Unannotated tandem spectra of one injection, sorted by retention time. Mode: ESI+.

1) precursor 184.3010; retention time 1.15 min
Product m/z | Int.
---: | ---:
124.073 | 104
128.087 | 392
142.089 | 1000
143.007 | 52
159.924 | 74
166.056 | 78
167.178 | 32

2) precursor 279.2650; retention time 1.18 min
Product m/z | Int.
---: | ---:
123.115 | 131
124.112 | 50
134.990 | 138
144.115 | 89
148.921 | 133
152.990 | 137
173.022 | 57
176.807 | 240
180.018 | 580
190.053 | 139
200.985 | 461
204.898 | 236
217.991 | 120
219.011 | 1000
220.010 | 77
230.960 | 87
231.214 | 145
233.199 | 57
234.053 | 95
234.981 | 594
235.871 | 80
236.056 | 159
236.928 | 92
243.300 | 245
244.111 | 178
245.149 | 421
256.778 | 129
259.208 | 57
259.960 | 93
261.152 | 137
261.303 | 160
262.085 | 171
263.228 | 515
264.022 | 119
266.021 | 108
276.959 | 142

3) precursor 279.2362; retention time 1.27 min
Product m/z | Int.
---: | ---:
119.021 | 81
119.959 | 371
127.116 | 250
136.991 | 123
148.979 | 498
152.970 | 176
157.844 | 258
159.147 | 139
161.022 | 83
165.118 | 74
170.991 | 113
180.085 | 148
187.956 | 97
189.929 | 81
200.983 | 216
201.164 | 169
204.964 | 271
218.991 | 1000
220.040 | 427
220.772 | 127
221.058 | 119
230.053 | 84
231.022 | 85
232.084 | 112
234.841 | 339
239.835 | 79
243.122 | 130
247.865 | 195
253.218 | 96
254.772 | 99
256.857 | 233
257.160 | 73
259.912 | 118
261.122 | 326
263.227 | 619
265.990 | 97

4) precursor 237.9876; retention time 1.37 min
Product m/z | Int.
---: | ---:
118.100 | 77
137.025 | 42
151.084 | 27
163.178 | 35
165.070 | 119
172.838 | 24
173.048 | 60
177.003 | 38
192.114 | 31
195.041 | 99
195.927 | 24
203.979 | 42
206.091 | 1000
206.990 | 152
208.178 | 31
208.990 | 31
213.834 | 21
214.897 | 34
218.053 | 25
219.031 | 194
219.223 | 37
219.942 | 72

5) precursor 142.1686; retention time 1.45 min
Product m/z | Int.
---: | ---:
113.928 | 1000
124.126 | 884
125.928 | 561

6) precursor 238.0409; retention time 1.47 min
Product m/z | Int.
---: | ---:
118.092 | 110
127.053 | 30
165.122 | 60
177.020 | 78
180.115 | 23
190.053 | 46
190.983 | 77
192.080 | 81
192.831 | 58
194.977 | 82
195.905 | 25
197.803 | 28
204.084 | 44
206.039 | 1000
207.003 | 162
207.136 | 32
208.954 | 59
209.804 | 34
213.885 | 100
218.180 | 89
219.031 | 158
219.280 | 41
219.897 | 27
220.852 | 152
221.158 | 51

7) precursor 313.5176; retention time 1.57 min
Product m/z | Int.
---: | ---:
101.084 | 134
109.149 | 834
119.020 | 110
120.959 | 99
123.113 | 372
131.083 | 265
155.990 | 108
184.082 | 184
211.959 | 98
219.241 | 126
221.274 | 217
225.086 | 106
226.928 | 236
236.053 | 108
238.210 | 198
241.084 | 158
249.032 | 212
253.897 | 215
254.183 | 247
256.178 | 108
257.263 | 729
258.179 | 158
268.928 | 150
271.803 | 219
278.022 | 287
282.972 | 309
286.931 | 1000
287.197 | 404
289.948 | 140
291.959 | 254
293.178 | 267
295.036 | 299
295.248 | 115
296.269 | 579
300.807 | 122
301.000 | 105

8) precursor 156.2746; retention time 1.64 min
Product m/z | Int.
---: | ---:
124.024 | 1000
128.554 | 507
136.548 | 97

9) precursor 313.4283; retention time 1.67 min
Product m/z | Int.
---: | ---:
103.125 | 167
121.129 | 122
123.163 | 523
124.991 | 371
130.115 | 198
164.209 | 150
172.120 | 214
184.178 | 221
188.866 | 168
201.054 | 178
213.116 | 496
227.987 | 214
237.022 | 132
239.169 | 558
243.178 | 241
248.950 | 125
252.931 | 262
254.007 | 725
255.992 | 224
257.266 | 428
268.012 | 470
269.053 | 270
270.741 | 164
283.114 | 617
284.060 | 122
287.025 | 1000
288.042 | 243
290.152 | 301
295.174 | 262
296.091 | 352
297.058 | 145
301.021 | 231

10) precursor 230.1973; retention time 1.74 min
Product m/z | Int.
---: | ---:
128.004 | 141
156.095 | 104
170.110 | 1000
171.086 | 123
184.093 | 50
184.979 | 40
198.044 | 194
212.070 | 161

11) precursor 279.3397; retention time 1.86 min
Product m/z | Int.
---: | ---:
130.990 | 119
147.022 | 143
148.962 | 291
149.181 | 133
152.959 | 129
158.991 | 203
169.070 | 277
179.053 | 260
180.054 | 770
189.115 | 268
190.116 | 254
191.053 | 150
200.991 | 495
205.074 | 530
215.073 | 287
219.049 | 1000
220.082 | 911
232.209 | 118
234.178 | 122
234.908 | 137
235.860 | 152
236.050 | 237
237.277 | 169
243.146 | 251
245.269 | 322
248.181 | 263
249.803 | 149
252.795 | 314
260.093 | 327
260.988 | 617
261.772 | 119
262.178 | 589
263.202 | 679
263.709 | 223
276.741 | 200
277.708 | 165

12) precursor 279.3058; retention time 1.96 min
Product m/z | Int.
---: | ---:
101.078 | 112
141.959 | 204
149.096 | 147
149.991 | 95
158.035 | 269
159.022 | 164
180.029 | 657
181.954 | 432
185.053 | 232
188.147 | 221
189.072 | 203
193.209 | 86
200.997 | 493
204.236 | 243
214.085 | 90
216.959 | 143
219.019 | 1000
231.963 | 85
232.181 | 211
233.049 | 84
234.924 | 266
235.180 | 271
235.959 | 280
236.865 | 107
237.277 | 82
238.927 | 107
243.085 | 327
245.207 | 213
252.715 | 143
255.759 | 108
257.991 | 578
260.092 | 238
261.069 | 286
261.803 | 144
263.129 | 176
264.897 | 87

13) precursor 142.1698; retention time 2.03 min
Product m/z | Int.
---: | ---:
114.031 | 1000
125.024 | 475

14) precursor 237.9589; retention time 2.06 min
Product m/z | Int.
---: | ---:
118.004 | 282
136.085 | 20
138.084 | 91
160.865 | 32
161.122 | 34
169.991 | 33
176.990 | 20
189.990 | 40
190.836 | 24
191.034 | 105
192.027 | 103
193.210 | 30
197.147 | 39
206.039 | 1000
207.035 | 60
213.930 | 39
218.126 | 26
218.840 | 31
219.119 | 217
220.213 | 27
220.990 | 56
227.897 | 115
235.021 | 35
235.897 | 25

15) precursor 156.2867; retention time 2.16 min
Product m/z | Int.
---: | ---:
114.021 | 242
123.998 | 1000
138.044 | 158
142.053 | 875

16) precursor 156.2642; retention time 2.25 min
Product m/z | Int.
---: | ---:
112.178 | 720
113.052 | 414
124.120 | 1000
124.277 | 291

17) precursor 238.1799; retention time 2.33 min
Product m/z | Int.
---: | ---:
118.049 | 157
135.113 | 66
158.987 | 21
163.115 | 26
177.054 | 38
177.928 | 36
182.022 | 31
192.051 | 108
192.965 | 70
193.150 | 45
195.077 | 52
195.866 | 24
196.897 | 40
197.834 | 22
203.084 | 58
206.038 | 1000
207.085 | 25
208.775 | 51
212.960 | 22
213.919 | 22
214.866 | 39
218.913 | 40
219.265 | 53
219.897 | 50
220.156 | 30
221.084 | 52

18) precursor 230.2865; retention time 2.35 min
Product m/z | Int.
---: | ---:
127.957 | 175
156.101 | 69
170.083 | 1000
171.081 | 107
180.055 | 26
184.046 | 33
188.169 | 22
198.025 | 122
198.862 | 20
199.080 | 25
212.083 | 148

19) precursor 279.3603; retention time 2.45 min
Product m/z | Int.
---: | ---:
123.103 | 319
139.020 | 131
148.054 | 66
157.927 | 52
161.178 | 64
176.084 | 251
176.928 | 93
179.091 | 263
180.011 | 372
183.209 | 65
184.104 | 184
187.054 | 85
189.990 | 127
197.803 | 109
201.076 | 542
211.865 | 54
217.866 | 96
218.965 | 1000
220.007 | 239
224.991 | 205
230.147 | 84
234.021 | 116
235.930 | 161
237.933 | 86
241.930 | 56
243.178 | 140
245.148 | 92
246.116 | 274
252.115 | 74
253.053 | 65
254.803 | 167
262.053 | 120
262.244 | 170
263.238 | 439
263.834 | 62
276.772 | 103

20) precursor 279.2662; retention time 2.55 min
Product m/z | Int.
---: | ---:
130.045 | 95
147.031 | 59
152.959 | 101
163.021 | 115
180.062 | 295
180.897 | 117
181.091 | 82
183.084 | 89
188.933 | 179
189.866 | 73
192.115 | 64
192.897 | 102
201.110 | 77
205.938 | 106
212.084 | 58
215.115 | 76
219.090 | 1000
220.038 | 518
221.035 | 219
224.053 | 169
232.126 | 91
234.904 | 268
236.964 | 164
243.235 | 254
243.990 | 67
245.172 | 376
249.867 | 62
254.775 | 141
256.928 | 150
260.084 | 84
261.100 | 615
261.817 | 78
263.177 | 65
263.971 | 144
264.963 | 247
275.147 | 89

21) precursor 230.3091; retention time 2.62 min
Product m/z | Int.
---: | ---:
128.045 | 146
156.058 | 51
169.116 | 20
170.120 | 1000
171.120 | 133
184.052 | 23
184.982 | 37
198.073 | 76
212.077 | 125

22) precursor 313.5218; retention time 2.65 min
Product m/z | Int.
---: | ---:
109.086 | 579
110.145 | 182
123.144 | 664
139.116 | 122
141.022 | 310
159.021 | 184
172.155 | 172
177.116 | 170
196.084 | 130
228.007 | 235
232.116 | 168
236.022 | 232
248.969 | 211
249.184 | 217
253.866 | 340
254.107 | 218
255.022 | 203
257.252 | 367
267.990 | 140
268.896 | 154
269.181 | 327
280.924 | 430
281.246 | 190
283.897 | 183
284.179 | 126
286.999 | 1000
287.228 | 165
287.936 | 159
291.962 | 210
294.051 | 226
295.209 | 169
296.868 | 375
297.294 | 469
300.962 | 224
311.148 | 580
311.887 | 297

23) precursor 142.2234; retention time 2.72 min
Product m/z | Int.
---: | ---:
114.958 | 857
125.043 | 1000

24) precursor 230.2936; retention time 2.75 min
Product m/z | Int.
---: | ---:
128.050 | 124
128.994 | 22
156.085 | 58
166.110 | 40
170.106 | 1000
171.105 | 97
198.010 | 155
212.064 | 113
213.096 | 22

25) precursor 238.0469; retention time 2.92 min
Product m/z | Int.
---: | ---:
118.086 | 242
163.208 | 28
178.958 | 59
190.031 | 47
190.989 | 47
192.070 | 116
194.116 | 37
194.928 | 25
202.062 | 46
206.074 | 1000
207.140 | 65
216.866 | 61
217.930 | 64
219.166 | 21
221.041 | 80
224.178 | 44

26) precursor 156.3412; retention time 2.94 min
Product m/z | Int.
---: | ---:
124.066 | 1000
147.680 | 313

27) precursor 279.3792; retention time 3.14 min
Product m/z | Int.
---: | ---:
130.959 | 161
137.047 | 146
148.943 | 119
165.053 | 109
180.041 | 588
182.202 | 229
193.990 | 76
201.082 | 177
202.209 | 203
204.872 | 165
206.970 | 158
217.147 | 232
219.033 | 1000
219.960 | 264
220.890 | 83
223.146 | 102
223.866 | 239
233.036 | 318
233.921 | 78
234.277 | 80
235.001 | 523
237.778 | 134
238.865 | 175
239.124 | 135
239.898 | 276
240.865 | 235
250.085 | 104
251.817 | 225
252.896 | 79
253.095 | 85
257.772 | 103
261.129 | 217
263.124 | 196
267.334 | 118
269.959 | 138
271.341 | 157

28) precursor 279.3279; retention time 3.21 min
Product m/z | Int.
---: | ---:
137.093 | 266
144.928 | 135
161.053 | 223
167.063 | 401
174.803 | 136
175.093 | 161
176.022 | 191
176.803 | 221
180.089 | 923
181.973 | 314
185.022 | 182
195.992 | 156
198.116 | 225
204.976 | 689
205.991 | 461
216.023 | 159
216.835 | 180
219.138 | 1000
220.031 | 601
220.990 | 342
233.004 | 974
233.946 | 135
235.010 | 719
239.833 | 128
240.865 | 199
245.221 | 579
249.067 | 189
259.023 | 211
260.151 | 441
260.824 | 356
261.108 | 374
262.772 | 156
263.266 | 394
263.889 | 824
268.803 | 149
269.210 | 435

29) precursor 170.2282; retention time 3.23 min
Product m/z | Int.
---: | ---:
109.145 | 347
110.115 | 97
126.897 | 182
128.169 | 1000
130.926 | 92
139.018 | 32
141.051 | 123
152.031 | 293

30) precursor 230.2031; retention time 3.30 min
Product m/z | Int.
---: | ---:
128.062 | 101
152.075 | 28
156.136 | 73
170.131 | 1000
171.085 | 86
180.100 | 21
181.089 | 29
184.051 | 38
188.030 | 21
198.068 | 105
209.024 | 22
212.046 | 156

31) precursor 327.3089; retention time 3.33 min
Product m/z | Int.
---: | ---:
133.073 | 1000
152.022 | 121
176.848 | 273
177.100 | 335
177.928 | 122
196.053 | 139
201.806 | 293
208.897 | 153
214.240 | 277
215.896 | 138
221.076 | 296
225.897 | 136
226.908 | 124
230.108 | 272
231.991 | 277
238.040 | 335
238.934 | 159
239.121 | 142
253.991 | 366
263.055 | 186
267.024 | 155
269.990 | 174
270.991 | 172
272.069 | 122
280.709 | 156
283.177 | 723
284.803 | 199
285.840 | 221
285.995 | 139
298.928 | 152
303.709 | 143
308.185 | 173
309.104 | 285
310.115 | 151
310.819 | 569
311.929 | 250

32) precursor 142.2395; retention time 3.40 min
Product m/z | Int.
---: | ---:
123.053 | 1000
125.021 | 856
129.022 | 836

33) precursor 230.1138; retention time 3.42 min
Product m/z | Int.
---: | ---:
128.050 | 74
156.018 | 64
170.115 | 1000
171.119 | 101
180.096 | 20
188.145 | 25
198.034 | 77
198.985 | 34
210.199 | 23
212.070 | 106
213.080 | 101

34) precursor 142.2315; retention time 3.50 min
Product m/z | Int.
---: | ---:
110.139 | 495
124.158 | 1000
125.115 | 178

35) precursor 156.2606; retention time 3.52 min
Product m/z | Int.
---: | ---:
115.020 | 843
124.022 | 1000
138.018 | 238

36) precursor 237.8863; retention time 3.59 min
Product m/z | Int.
---: | ---:
118.008 | 97
133.081 | 37
157.147 | 31
172.053 | 21
190.022 | 39
190.939 | 34
192.088 | 41
192.968 | 22
194.889 | 55
195.074 | 90
206.039 | 1000
207.064 | 56
209.074 | 164
209.856 | 48
210.149 | 38
213.812 | 47
216.959 | 31
218.985 | 147
219.157 | 35
221.115 | 45

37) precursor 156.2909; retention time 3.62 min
Product m/z | Int.
---: | ---:
113.897 | 260
123.936 | 1000
125.022 | 994
136.134 | 190
136.990 | 429
142.172 | 602
147.927 | 428

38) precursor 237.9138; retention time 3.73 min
Product m/z | Int.
---: | ---:
101.115 | 28
107.147 | 45
118.036 | 195
119.116 | 41
134.897 | 25
138.115 | 44
155.053 | 57
162.022 | 38
166.002 | 43
169.084 | 41
174.897 | 104
189.112 | 71
190.146 | 22
190.958 | 125
192.047 | 80
193.100 | 30
195.834 | 29
197.022 | 25
206.042 | 1000
207.041 | 161
208.049 | 29
208.996 | 36
214.927 | 33
215.182 | 22
218.206 | 55
219.055 | 314
219.750 | 135
220.859 | 41

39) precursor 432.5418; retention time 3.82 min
Product m/z | Int.
---: | ---:
155.115 | 30
157.079 | 45
177.160 | 28
184.175 | 31
197.184 | 32
211.012 | 23
216.071 | 87
289.147 | 27
327.103 | 24
356.084 | 50
387.928 | 20
414.291 | 197
414.823 | 57
415.194 | 1000
416.157 | 149
417.245 | 93

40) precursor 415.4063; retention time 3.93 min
Product m/z | Int.
---: | ---:
133.085 | 1000
176.867 | 321
177.116 | 258
183.116 | 173
221.142 | 191
234.797 | 113
265.137 | 175
283.018 | 98
303.366 | 127
303.834 | 161
314.900 | 105
315.305 | 131
317.007 | 140
325.214 | 114
327.209 | 357
331.147 | 176
345.867 | 136
351.895 | 119
352.285 | 220
366.965 | 99
367.455 | 196
370.078 | 127
370.841 | 152
371.115 | 163
371.286 | 108
372.897 | 205
378.966 | 184
385.825 | 134
395.930 | 152
396.923 | 204
398.072 | 451
398.471 | 139
399.087 | 238
402.028 | 111
404.941 | 258
407.214 | 122

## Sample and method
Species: Fungi
Instrument: amaZon X
Study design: Crude extracts of many fungal strains isolated from plant root endosphere were profiled by UPLC-ESI-MS/MS for chemotaxonomy. Each run is a different strain in pure culture.
Preparation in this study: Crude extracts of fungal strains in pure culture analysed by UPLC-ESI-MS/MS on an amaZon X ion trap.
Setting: root endosphere isolate
Method: UPLC-ESI-MS/MS, amaZon X
Material: crude extract of pure fungal culture
Data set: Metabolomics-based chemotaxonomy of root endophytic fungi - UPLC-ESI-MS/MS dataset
